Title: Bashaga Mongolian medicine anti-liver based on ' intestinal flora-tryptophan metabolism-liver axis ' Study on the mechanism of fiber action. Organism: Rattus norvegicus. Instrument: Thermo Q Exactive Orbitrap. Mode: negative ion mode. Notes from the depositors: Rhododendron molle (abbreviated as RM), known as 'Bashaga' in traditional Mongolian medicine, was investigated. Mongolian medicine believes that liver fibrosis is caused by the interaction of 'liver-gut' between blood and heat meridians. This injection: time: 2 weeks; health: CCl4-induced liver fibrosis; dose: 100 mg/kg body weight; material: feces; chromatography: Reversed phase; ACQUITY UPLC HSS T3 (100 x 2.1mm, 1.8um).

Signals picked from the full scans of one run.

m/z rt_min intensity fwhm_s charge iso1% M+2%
473.1847 3.84 2.5e5 30 - - -
467.1949 3.84 2.3e5 13 - - -
574.3045 3.84 2.2e5 11 - - -
345.1919 3.84 2.2e5 26 - - -
555.3167 3.84 2.2e5 32 - - -
289.1114 3.84 2.1e5 8 - - -
433.2438 3.84 2.1e5 21 - - -
445.1526 3.84 2.1e5 13 - - -
327.0903 3.84 2.1e5 15 - - -
493.2794 3.84 2.0e5 41 - - -
261.1604 3.84 2.0e5 13 - - -
454.2658 3.84 1.9e5 17 - - -
517.2108 3.84 1.8e5 8 - - -
305.1505 3.84 1.7e5 17 - - -
573.2349 3.84 1.6e5 13 - - -
263.1286 3.84 1.6e5 13 - - -
341.1602 3.84 1.6e5 23 - - -
317.1603 3.84 1.5e5 21 - - -
331.0841 3.84 1.5e5 11 - - -
419.2283 3.84 1.5e5 17 - - -
379.1428 3.84 1.3e5 34 - - -
569.3329 3.84 1.3e5 19 - - -
459.2056 3.84 1.3e5 21 - - -
369.2280 3.88 4.4e5 56 - - -
470.2294 3.88 4.1e5 9 - - -
409.2227 3.88 3.9e5 28 - - -
361.0929 3.88 3.9e5 15 - - -
269.1392 3.88 3.8e5 21 - - -
527.2673 3.88 3.5e5 26 - - -
559.2577 3.88 2.8e5 21 - - -
325.1314 3.88 2.3e5 13 - - -
295.1182 3.88 2.3e5 15 - - -
249.0798 3.88 2.1e5 11 - - -
621.3299 3.88 2.0e5 21 - - -
529.2832 3.88 2.0e5 32 - - -
455.1742 3.88 2.0e5 34 - - -
419.1843 3.88 1.8e5 15 - - -
267.1236 3.88 1.8e5 47 - - -
615.2830 3.88 1.8e5 19 - - -
353.1600 3.88 1.7e5 26 - - -
553.3015 3.88 1.5e5 30 - - -
453.2501 3.88 1.5e5 54 - - -
403.1790 3.88 1.3e5 23 - - -
471.1689 3.88 1.3e5 21 - - -
521.2754 3.88 1.3e5 36 - - -
401.2179 3.91 5.1e5 34 - - -
299.1861 3.91 4.8e5 23 - - -
631.2390 3.91 4.7e5 11 - - -
337.1654 3.91 4.4e5 15 - - -
425.1849 3.91 4.1e5 17 - - -
435.2052 3.91 4.0e5 17 - - -
539.1918 3.91 4.0e5 15 - - -
411.1056 3.91 3.9e5 9 - - -
291.0908 3.91 3.7e5 17 - - -
265.1443 3.91 3.6e5 21 - - -
267.1600 3.91 3.4e5 21 - - -
297.1705 3.91 3.3e5 34 - - -
235.1005 3.91 3.1e5 9 - - -
391.1036 3.91 3.0e5 11 - - -
514.3465 3.91 3.0e5 28 - - -
575.2873 3.91 2.9e5 11 - - -
163.0390 3.91 2.9e5 13 - - -
445.3279 3.91 2.7e5 9 - - -
413.1635 3.91 2.7e5 54 - - -
523.2912 3.91 2.6e5 26 - - -
489.2516 3.91 2.6e5 32 - - -
417.1953 3.91 2.5e5 60 - - -
469.1156 3.91 2.5e5 15 - - -
601.3049 3.91 2.4e5 47 - - -
499.3276 3.91 2.4e5 34 - - -
317.1505 3.91 2.4e5 9 - - -
851.3856 3.91 2.3e5 13 - - -
355.1760 3.91 2.3e5 19 - - -
461.3232 3.91 2.1e5 15 - - -
619.3151 3.91 2.1e5 23 - - -
555.2629 3.91 2.0e5 34 - - -
450.2348 3.91 2.0e5 21 - - -
452.2499 3.91 1.9e5 19 - - -
497.2208 3.91 1.9e5 26 - - -
557.2784 3.91 1.9e5 34 - - -
561.2728 3.91 1.8e5 34 - - -
343.1759 3.91 1.7e5 21 - - -
465.2487 3.91 1.6e5 51 - - -
321.1372 3.91 1.6e5 22 - - -
329.1968 3.91 1.6e5 47 - - -
535.2908 3.91 1.5e5 13 - - -
371.1161 3.91 1.4e5 17 - - -
496.2995 3.91 1.4e5 15 - - -
397.2226 3.91 1.4e5 52 - - -
397.1864 3.91 1.3e5 26 - - -
417.2491 3.91 1.2e5 19 - - -
509.3115 3.95 5.4e5 52 1 40 -
431.0439 3.95 5.2e5 9 - - -
512.2682 3.95 4.7e5 11 1 46 -
420.2140 3.95 3.9e5 17 - - -
539.3224 3.95 3.9e5 36 - - -
279.1234 3.95 3.6e5 19 - - -
645.2552 3.95 3.2e5 9 - - -
541.3382 3.95 3.1e5 32 - - -
507.2962 3.95 3.0e5 60 - - -
